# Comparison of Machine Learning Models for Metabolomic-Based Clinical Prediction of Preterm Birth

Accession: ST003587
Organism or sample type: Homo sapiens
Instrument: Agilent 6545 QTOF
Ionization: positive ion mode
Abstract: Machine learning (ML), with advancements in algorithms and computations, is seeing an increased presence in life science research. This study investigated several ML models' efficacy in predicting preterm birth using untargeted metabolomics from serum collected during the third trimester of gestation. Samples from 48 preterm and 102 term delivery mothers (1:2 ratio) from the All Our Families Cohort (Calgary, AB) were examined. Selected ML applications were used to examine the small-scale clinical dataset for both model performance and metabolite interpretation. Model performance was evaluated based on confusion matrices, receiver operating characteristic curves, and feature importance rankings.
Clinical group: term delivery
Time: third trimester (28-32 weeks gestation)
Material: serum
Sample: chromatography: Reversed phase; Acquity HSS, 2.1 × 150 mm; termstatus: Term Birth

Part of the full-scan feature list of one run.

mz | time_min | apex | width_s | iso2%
184.094 | 1.98 | 8.7e2 | 11 | -
231.017 | 1.98 | 8.6e2 | 8 | -
359.067 | 1.99 | 6.7e2 | 6 | -
139.033 | 2.00 | 2.7e3 | 8 | -
181.058 | 2.00 | 1.1e3 | 7 | -
166.041 | 2.00 | 1.1e3 | 6 | -
245.062 | 2.00 | 8.9e2 | 6 | -
145.035 | 2.00 | 6.8e2 | 43 | -
167.002 | 2.00 | 1.2e3 | 7 | -
277.058 | 2.00 | 1.1e3 | 8 | -
231.083 | 2.01 | 4.0e3 | 7 | -
113.523 | 2.01 | 2.2e3 | 7 | -
172.133 | 2.01 | 1.7e3 | 6 | -
225.073 | 2.01 | 8.6e2 | 6 | -
223.082 | 2.01 | 1.0e3 | 6 | -
212.089 | 2.02 | 3.7e3 | 7 | -
182.079 | 2.02 | 8.5e2 | 10 | -
204.123 | 2.02 | 3.0e3 | 7 | -
183.062 | 2.04 | 1.1e3 | 9 | -
273.093 | 2.04 | 1.0e3 | 11 | -
262.127 | 2.05 | 1.8e3 | 12 | -
418.191 | 2.05 | 1.2e3 | 6 | -
253.117 | 2.05 | 1.1e3 | 6 | -
235.136 | 2.06 | 8.2e2 | 15 | -
239.077 | 2.06 | 1.6e3 | 7 | -
83.085 | 2.07 | 9.0e2 | 5 | -
159.529 | 2.07 | 7.0e2 | 3 | -
88.076 | 2.08 | 1.1e3 | 8 | -
246.133 | 2.08 | 9.3e2 | 11 | -
188.128 | 2.11 | 7.0e2 | 10 | -
89.507 | 2.12 | 4.7e3 | 113 | -
61.007 | 2.13 | 1.0e3 | 32 | -
141.958 | 2.14 | 3.8e3 | 105 | -
198.073 | 2.15 | 1.4e3 | 9 | -
122.096 | 2.15 | 8.6e2 | 11 | -
158.026 | 2.15 | 8.0e2 | 4 | -
156.063 | 2.17 | 9.5e2 | 7 | -
156.026 | 2.17 | 7.4e2 | 7 | -
187.094 | 2.17 | 8.6e2 | 7 | -
248.112 | 2.20 | 8.4e2 | 11 | -
168.063 | 2.20 | 3.6e3 | 7 | -
289.124 | 2.21 | 1.3e3 | 8 | -
166.047 | 2.21 | 8.8e2 | 12 | -
191.079 | 2.21 | 7.1e2 | 7 | -
227.052 | 2.21 | 2.2e3 | 6 | -
210.073 | 2.21 | 9.0e2 | 10 | -
162.022 | 2.22 | 1.0e3 | 7 | -
124.028 | 2.22 | 3.2e3 | 8 | -
231.083 | 2.23 | 5.4e3 | 9 | -
68.993 | 2.23 | 3.2e3 | 113 | -
247.048 | 2.23 | 2.7e3 | 7 | -
299.047 | 2.23 | 2.1e3 | 6 | -
101.059 | 2.23 | 1.6e3 | 6 | -
136.028 | 2.23 | 1.2e3 | 6 | -
212.000 | 2.23 | 1.0e3 | 6 | -
99.044 | 2.23 | 4.2e3 | 7 | -
277.065 | 2.24 | 1.8e3 | 5 | -
98.518 | 2.25 | 2.3e3 | 7 | -
193.045 | 2.27 | 8.5e2 | 6 | -
157.047 | 2.27 | 4.4e3 | 7 | -
240.083 | 2.27 | 8.7e2 | 10 | -
139.036 | 2.28 | 4.2e3 | 8 | -
113.059 | 2.28 | 7.5e2 | 7 | -
204.123 | 2.30 | 1.3e3 | 7 | -
247.128 | 2.33 | 8.8e2 | 8 | -
214.076 | 2.34 | 8.6e2 | 9 | -
143.067 | 2.34 | 4.3e3 | 6 | -
152.069 | 2.35 | 1.8e3 | 11 | -
180.062 | 2.36 | 6.9e2 | 10 | -
237.109 | 2.36 | 1.2e3 | 6 | -
156.063 | 2.38 | 1.9e3 | 7 | -
203.088 | 2.39 | 3.7e3 | 10 | -
149.020 | 2.39 | 1.6e3 | 8 | -
188.126 | 2.39 | 7.5e2 | 12 | -
81.520 | 2.40 | 9.9e2 | 32 | -
228.085 | 2.43 | 1.1e3 | 18 | -
245.099 | 2.44 | 4.7e3 | 12 | -
111.091 | 2.44 | 3.2e3 | 5 | -
102.091 | 2.44 | 7.1e2 | 4 | -
242.099 | 2.45 | 8.9e2 | 12 | -
202.143 | 2.48 | 1.4e3 | 8 | -
192.065 | 2.48 | 8.8e2 | 8 | -
136.075 | 2.48 | 7.8e2 | 7 | -
239.139 | 2.48 | 7.1e2 | 11 | -
141.052 | 2.48 | 7.1e2 | 6 | -
163.034 | 2.49 | 2.6e3 | 6 | -
209.092 | 2.49 | 4.3e3 | 8 | -
215.052 | 2.49 | 1.8e3 | 12 | -
334.172 | 2.51 | 7.1e2 | 8 | -
169.047 | 2.52 | 3.4e3 | 11 | -
275.109 | 2.52 | 1.9e3 | 13 | -
260.148 | 2.52 | 9.9e2 | 12 | -
223.082 | 2.52 | 9.0e2 | 9 | -
187.094 | 2.52 | 3.3e3 | 7 | -
305.084 | 2.54 | 8.0e2 | 8 | -
105.070 | 2.56 | 1.2e3 | 6 | -
172.097 | 2.56 | 9.5e2 | 7 | -
149.060 | 2.57 | 3.9e3 | 7 | -
210.049 | 2.57 | 2.2e3 | 7 | -
283.164 | 2.57 | 8.6e2 | 9 | -
107.049 | 2.58 | 4.8e3 | 8 | -
250.038 | 2.58 | 9.0e2 | 7 | -
118.065 | 2.58 | 7.4e2 | 7 | -
119.073 | 2.58 | 7.4e2 | 9 | -
188.068 | 2.58 | 4.1e3 | 6 | -
91.054 | 2.58 | 2.6e3 | 7 | -
324.160 | 2.58 | 9.2e2 | 7 | -
77.038 | 2.59 | 2.3e3 | 7 | -
225.123 | 2.59 | 2.1e3 | 13 | -
93.070 | 2.59 | 1.6e3 | 7 | -
280.091 | 2.59 | 6.8e2 | 6 | -
282.119 | 2.60 | 1.7e3 | 4 | -
243.083 | 2.60 | 3.1e3 | 10 | -
102.046 | 2.60 | 1.2e3 | 6 | -
185.078 | 2.61 | 5.3e3 | 11 | -
167.068 | 2.61 | 1.8e3 | 13 | -
189.043 | 2.62 | 2.9e3 | 6 | -
87.080 | 2.63 | 1.5e3 | 5 | -
118.046 | 2.63 | 1.3e3 | 6 | -
328.138 | 2.63 | 2.6e3 | 17 | -
92.536 | 2.63 | 1.3e3 | 6 | -
175.107 | 2.64 | 1.4e3 | 9 | -
211.057 | 2.65 | 1.1e3 | 14 | -
187.057 | 2.66 | 7.4e2 | 9 | -
310.127 | 2.66 | 8.5e2 | 15 | -
203.052 | 2.67 | 3.6e3 | 7 | -
159.065 | 2.67 | 7.1e2 | 8 | -
158.117 | 2.70 | 4.0e3 | 6 | -
173.080 | 2.71 | 2.5e3 | 7 | -
204.123 | 2.71 | 1.6e3 | 6 | -
285.177 | 2.71 | 1.3e3 | 5 | -
132.003 | 2.72 | 3.4e3 | 166 | -
114.091 | 2.72 | 1.5e3 | 8 | -
90.091 | 2.73 | 2.3e3 | 8 | -
261.058 | 2.73 | 1.2e3 | 6 | -
125.071 | 2.74 | 5.0e3 | 6 | -
192.063 | 2.75 | 2.9e3 | 5 | -
180.102 | 2.76 | 1.2e3 | 5 | -
169.083 | 2.76 | 9.7e2 | 11 | -
181.094 | 2.78 | 2.2e3 | 14 | -
274.127 | 2.78 | 1.6e3 | 7 | -
187.094 | 2.78 | 9.4e2 | 7 | -
186.074 | 2.79 | 9.6e2 | 6 | -
139.075 | 2.80 | 9.6e2 | 6 | -
205.044 | 2.80 | 2.8e3 | 6 | -
120.531 | 2.80 | 1.3e3 | 4 | -
125.059 | 2.80 | 1.2e3 | 5 | -
319.099 | 2.81 | 7.9e2 | 6 | -
146.041 | 2.81 | 6.8e2 | 6 | -
195.063 | 2.82 | 1.7e3 | 5 | -
261.120 | 2.82 | 1.4e3 | 11 | -
224.127 | 2.82 | 1.1e3 | 7 | -
164.068 | 2.84 | 1.2e3 | 8 | -
185.041 | 2.84 | 2.7e3 | 6 | -
269.148 | 2.84 | 1.0e3 | 8 | -
334.172 | 2.85 | 1.2e3 | 6 | -
155.118 | 2.85 | 1.0e3 | 4 | -
154.047 | 2.85 | 7.6e2 | 5 | -
239.088 | 2.85 | 7.4e2 | 7 | -
202.143 | 2.86 | 4.5e3 | 5 | -
216.123 | 2.86 | 2.1e3 | 4 | -
125.986 | 2.86 | 3.7e3 | 180 | -
147.053 | 2.86 | 3.4e3 | 8 | -
123.091 | 2.86 | 9.6e2 | 31 | -
299.159 | 2.87 | 7.6e2 | 7 | -
321.141 | 2.87 | 1.7e3 | 6 | -
122.964 | 2.87 | 8.6e2 | 53 | -
218.174 | 2.87 | 7.1e2 | 4 | -
245.099 | 2.89 | 3.9e3 | 6 | -
320.157 | 2.89 | 1.6e3 | 5 | -
182.079 | 2.89 | 9.1e2 | 8 | -
171.062 | 2.89 | 3.3e3 | 5 | -
207.087 | 2.89 | 2.0e3 | 5 | -
215.088 | 2.89 | 2.0e3 | 5 | -
229.069 | 2.90 | 4.7e3 | 5 | -
197.078 | 2.90 | 2.1e3 | 6 | -
201.073 | 2.90 | 2.0e3 | 5 | -
167.068 | 2.91 | 2.4e3 | 5 | -
230.083 | 2.91 | 1.3e3 | 6 | -
130.064 | 2.91 | 8.4e2 | 7 | -
224.090 | 2.91 | 7.6e2 | 9 | -
228.084 | 2.92 | 1.2e3 | 3 | -
212.128 | 2.92 | 9.7e2 | 10 | -
206.102 | 2.92 | 7.5e2 | 4 | -
259.074 | 2.93 | 1.3e3 | 6 | -
302.146 | 2.93 | 7.5e2 | 6 | -
255.083 | 2.94 | 1.5e3 | 11 | -
222.079 | 2.94 | 3.0e3 | 4 | -
84.960 | 2.95 | 1.9e3 | 181 | -
158.003 | 2.95 | 1.3e3 | 96 | -
184.169 | 2.95 | 1.0e3 | 6 | -
107.541 | 2.96 | 7.4e2 | 4 | -
233.076 | 2.96 | 1.1e3 | 5 | -
219.053 | 2.97 | 1.8e3 | 4 | -
296.064 | 2.97 | 7.0e2 | 5 | -
87.028 | 2.97 | 6.6e2 | 4 | -
212.148 | 2.98 | 8.1e2 | 4 | -
138.053 | 2.99 | 1.4e3 | 7 | -
181.047 | 2.99 | 1.9e3 | 7 | -
116.070 | 2.99 | 1.1e3 | 7 | -
188.031 | 2.99 | 1.0e3 | 5 | -
379.710 | 3.00 | 9.4e2 | 4 | -
242.099 | 3.01 | 1.3e3 | 7 | -
220.115 | 3.01 | 1.0e3 | 5 | -
192.026 | 3.01 | 7.2e2 | 5 | -
228.120 | 3.01 | 1.3e3 | 4 | -
273.093 | 3.02 | 9.2e2 | 7 | -
437.310 | 3.02 | 7.2e2 | 4 | -
231.083 | 3.03 | 4.3e3 | 4 | -
245.099 | 3.03 | 3.4e3 | 6 | -
180.063 | 3.03 | 2.0e3 | 14 | -
147.030 | 3.03 | 1.4e3 | 48 | -
249.064 | 3.03 | 9.3e2 | 4 | -
101.007 | 3.03 | 8.5e2 | 5 | -
121.520 | 3.03 | 1.6e3 | 4 | -
207.023 | 3.03 | 1.6e3 | 5 | -
146.117 | 3.04 | 7.8e2 | 4 | -
289.124 | 3.05 | 8.6e2 | 6 | -
218.137 | 3.05 | 1.4e3 | 4 | -
231.119 | 3.05 | 8.4e2 | 5 | -
203.088 | 3.05 | 7.3e2 | 7 | -
339.189 | 3.05 | 7.2e2 | 5 | -
211.143 | 3.06 | 9.4e2 | 5 | -
226.105 | 3.06 | 4.0e3 | 6 | -
167.067 | 3.06 | 1.6e3 | 6 | -
238.106 | 3.07 | 1.5e3 | 5 | -
173.079 | 3.07 | 1.4e3 | 13 | -
168.063 | 3.07 | 4.4e3 | 5 | -
257.149 | 3.07 | 1.3e3 | 5 | -
192.063 | 3.07 | 1.1e3 | 6 | -
170.081 | 3.08 | 2.1e3 | 6 | -
279.131 | 3.08 | 1.4e3 | 5 | -
227.052 | 3.08 | 8.7e2 | 5 | -
248.149 | 3.08 | 8.2e2 | 5 | -
257.098 | 3.08 | 2.3e3 | 5 | -
156.037 | 3.08 | 8.3e2 | 4 | -
212.094 | 3.08 | 7.7e2 | 23 | -
140.068 | 3.09 | 3.6e3 | 7 | -
268.115 | 3.09 | 3.1e3 | 5 | -
130.526 | 3.09 | 2.2e3 | 4 | -
176.073 | 3.09 | 2.2e3 | 5 | -
215.088 | 3.09 | 1.7e3 | 5 | -
170.117 | 3.09 | 1.3e3 | 4 | -
337.172 | 3.09 | 7.8e2 | 6 | -
271.040 | 3.10 | 2.0e3 | 3 | -
110.013 | 3.10 | 1.4e3 | 3 | -
276.143 | 3.10 | 9.8e2 | 4 | -
279.169 | 3.10 | 9.6e2 | 6 | -
201.073 | 3.10 | 3.5e3 | 6 | -
151.039 | 3.10 | 2.1e3 | 4 | -
184.094 | 3.10 | 8.4e2 | 7 | -
229.068 | 3.11 | 3.7e3 | 5 | -
239.088 | 3.11 | 1.7e3 | 4 | -
190.047 | 3.11 | 8.1e2 | 5 | -
163.034 | 3.11 | 6.8e2 | 8 | -
169.096 | 3.11 | 1.8e3 | 4 | -
195.063 | 3.11 | 1.3e3 | 5 | -
319.162 | 3.12 | 2.6e3 | 16 | -
225.110 | 3.12 | 9.3e2 | 7 | -
142.086 | 3.12 | 8.3e2 | 5 | -
144.101 | 3.12 | 7.0e2 | 7 | -
201.110 | 3.13 | 1.8e3 | 5 | -
165.052 | 3.13 | 7.3e2 | 11 | -
172.133 | 3.15 | 2.0e3 | 4 | -
224.089 | 3.15 | 1.1e3 | 10 | -
194.079 | 3.15 | 1.1e3 | 6 | -
319.135 | 3.15 | 6.9e2 | 6 | -
107.541 | 3.16 | 1.5e3 | 5 | -
251.055 | 3.16 | 6.6e2 | 4 | -
219.053 | 3.16 | 4.9e3 | 4 | -
87.028 | 3.16 | 1.6e3 | 5 | -
204.159 | 3.16 | 8.6e2 | 3 | -
133.051 | 3.16 | 7.2e2 | 5 | -
329.203 | 3.18 | 1.4e3 | 3 | -
225.120 | 3.18 | 1.3e3 | 3 | -
224.127 | 3.18 | 8.7e2 | 6 | -
97.065 | 3.18 | 7.1e2 | 9 | -
149.057 | 3.18 | 7.8e2 | 5 | -
207.023 | 3.19 | 1.6e3 | 6 | -
156.102 | 3.19 | 1.3e3 | 4 | -
168.099 | 3.20 | 9.6e2 | 6 | -
100.112 | 3.21 | 1.2e3 | 4 | -
146.117 | 3.21 | 2.8e3 | 3 | -
193.083 | 3.21 | 2.3e3 | 3 | -
247.114 | 3.21 | 1.1e3 | 4 | -
255.132 | 3.21 | 6.9e2 | 8 | -
210.073 | 3.21 | 6.7e2 | 6 | -
231.083 | 3.22 | 1.9e3 | 6 | -
287.109 | 3.22 | 1.6e3 | 5 | -
126.055 | 3.22 | 8.2e2 | 3 | -
185.128 | 3.22 | 3.2e3 | 4 | -
142.976 | 3.23 | 7.7e2 | 44 | -
111.043 | 3.24 | 8.2e2 | 4 | -
279.100 | 3.24 | 6.7e2 | 5 | -
143.070 | 3.26 | 3.2e3 | 4 | -
165.052 | 3.26 | 1.7e3 | 4 | -
214.143 | 3.26 | 1.6e3 | 4 | -
273.130 | 3.26 | 1.6e3 | 7 | -
165.112 | 3.27 | 2.8e3 | 4 | -
335.157 | 3.27 | 7.0e2 | 5 | -
166.084 | 3.28 | 5.3e3 | 5 | -
201.073 | 3.28 | 4.7e3 | 5 | 6
221.090 | 3.28 | 1.9e3 | 7 | -
153.051 | 3.28 | 1.7e3 | 5 | -
249.064 | 3.28 | 1.2e3 | 3 | -
102.033 | 3.28 | 1.0e3 | 4 | -
105.525 | 3.28 | 9.5e2 | 4 | -
113.059 | 3.28 | 7.8e2 | 4 | -
404.214 | 3.28 | 3.7e3 | 3 | -
491.655 | 3.28 | 7.9e2 | 3 | -
111.080 | 3.29 | 8.8e2 | 12 | -
189.074 | 3.29 | 8.7e2 | 6 | -
131.036 | 3.29 | 8.0e2 | 3 | -
164.068 | 3.29 | 7.8e2 | 6 | -
244.128 | 3.29 | 7.7e2 | 3 | -
175.034 | 3.29 | 2.4e3 | 5 | -
256.115 | 3.29 | 1.0e3 | 5 | -
283.164 | 3.29 | 9.1e2 | 12 | -
238.104 | 3.31 | 1.1e3 | 5 | -
309.180 | 3.31 | 8.0e2 | 5 | -
353.124 | 3.31 | 6.9e2 | 5 | -
258.169 | 3.31 | 2.6e3 | 3 | -
331.142 | 3.31 | 2.1e3 | 4 | -
250.104 | 3.31 | 8.4e2 | 4 | -
191.092 | 3.32 | 2.0e3 | 3 | 23
194.079 | 3.32 | 1.2e3 | 3 | -
385.188 | 3.33 | 1.8e3 | 7 | -
222.111 | 3.33 | 9.6e2 | 8 | -
195.073 | 3.34 | 2.9e3 | 4 | -
255.083 | 3.34 | 9.3e2 | 10 | -
582.297 | 3.34 | 2.3e3 | 2 | -
351.151 | 3.34 | 1.1e3 | 6 | -
199.057 | 3.35 | 3.0e3 | 4 | -
542.293 | 3.36 | 4.2e3 | 3 | -
323.156 | 3.36 | 3.5e3 | 4 | -
167.996 | 3.36 | 2.4e3 | 4 | -
167.068 | 3.36 | 1.9e3 | 3 | -
228.123 | 3.36 | 1.2e3 | 2 | -
57.069 | 3.36 | 1.2e3 | 4 | -
61.007 | 3.36 | 1.2e3 | 30 | -
124.007 | 3.36 | 9.8e2 | 4 | -
254.101 | 3.36 | 8.5e2 | 6 | -
98.975 | 3.36 | 8.1e2 | 5 | -
378.198 | 3.36 | 7.2e2 | 4 | -
229.104 | 3.37 | 3.2e3 | 12 | -
145.086 | 3.37 | 3.1e3 | 4 | -
363.131 | 3.37 | 2.4e3 | 3 | -
173.065 | 3.37 | 1.7e3 | 3 | -
109.064 | 3.37 | 1.7e3 | 4 | -
115.075 | 3.37 | 1.4e3 | 4 | -
391.129 | 3.37 | 9.7e2 | 3 | -
277.117 | 3.37 | 9.4e2 | 7 | -
164.060 | 3.37 | 7.4e2 | 3 | -
103.528 | 3.37 | 1.2e3 | 4 | -
183.101 | 3.37 | 9.6e2 | 4 | -
264.038 | 3.37 | 8.9e2 | 4 | -
110.011 | 3.37 | 7.4e2 | 5 | -
293.090 | 3.37 | 7.1e2 | 4 | -
432.209 | 3.38 | 1.8e3 | 6 | -
242.070 | 3.38 | 1.2e3 | 4 | -
349.138 | 3.38 | 8.2e2 | 6 | -
243.182 | 3.38 | 2.8e3 | 4 | -
241.068 | 3.38 | 2.7e3 | 5 | -
334.172 | 3.38 | 1.5e3 | 3 | -
275.084 | 3.38 | 1.3e3 | 3 | -
485.356 | 3.38 | 1.1e3 | 3 | -
124.041 | 3.38 | 9.1e2 | 4 | -
237.073 | 3.38 | 8.3e2 | 5 | -
260.148 | 3.39 | 4.8e3 | 5 | -
163.034 | 3.39 | 1.1e3 | 4 | -
321.142 | 3.39 | 2.5e3 | 3 | -
395.177 | 3.39 | 1.6e3 | 4 | -
211.144 | 3.39 | 1.5e3 | 4 | -
202.047 | 3.39 | 1.2e3 | 5 | -
184.097 | 3.39 | 1.1e3 | 4 | -
202.107 | 3.39 | 1.1e3 | 4 | -
290.099 | 3.39 | 7.9e2 | 9 | -
367.182 | 3.40 | 1.6e3 | 9 | -
294.134 | 3.40 | 1.1e3 | 6 | -
255.121 | 3.40 | 9.4e2 | 6 | -
223.107 | 3.40 | 5.0e3 | 3 | -
299.159 | 3.40 | 1.1e3 | 3 | -
202.180 | 3.40 | 9.2e2 | 3 | -
189.123 | 3.40 | 8.2e2 | 4 | -
225.121 | 3.41 | 2.9e3 | 3 | -
120.080 | 3.41 | 1.2e3 | 4 | -
178.084 | 3.41 | 9.5e2 | 14 | -
249.156 | 3.41 | 7.3e2 | 3 | -
293.146 | 3.42 | 3.5e3 | 5 | -
256.174 | 3.42 | 1.0e3 | 3 | -
323.100 | 3.42 | 8.7e2 | 4 | -
102.091 | 3.42 | 8.6e2 | 3 | -
239.148 | 3.42 | 2.9e3 | 3 | -
139.051 | 3.42 | 1.8e3 | 3 | -
279.169 | 3.42 | 7.2e2 | 5 | -
223.143 | 3.43 | 2.0e3 | 4 | -
208.094 | 3.43 | 1.2e3 | 5 | -
201.109 | 3.43 | 1.9e3 | 6 | -
569.291 | 3.43 | 1.7e3 | 4 | -
87.028 | 3.43 | 9.4e2 | 3 | -
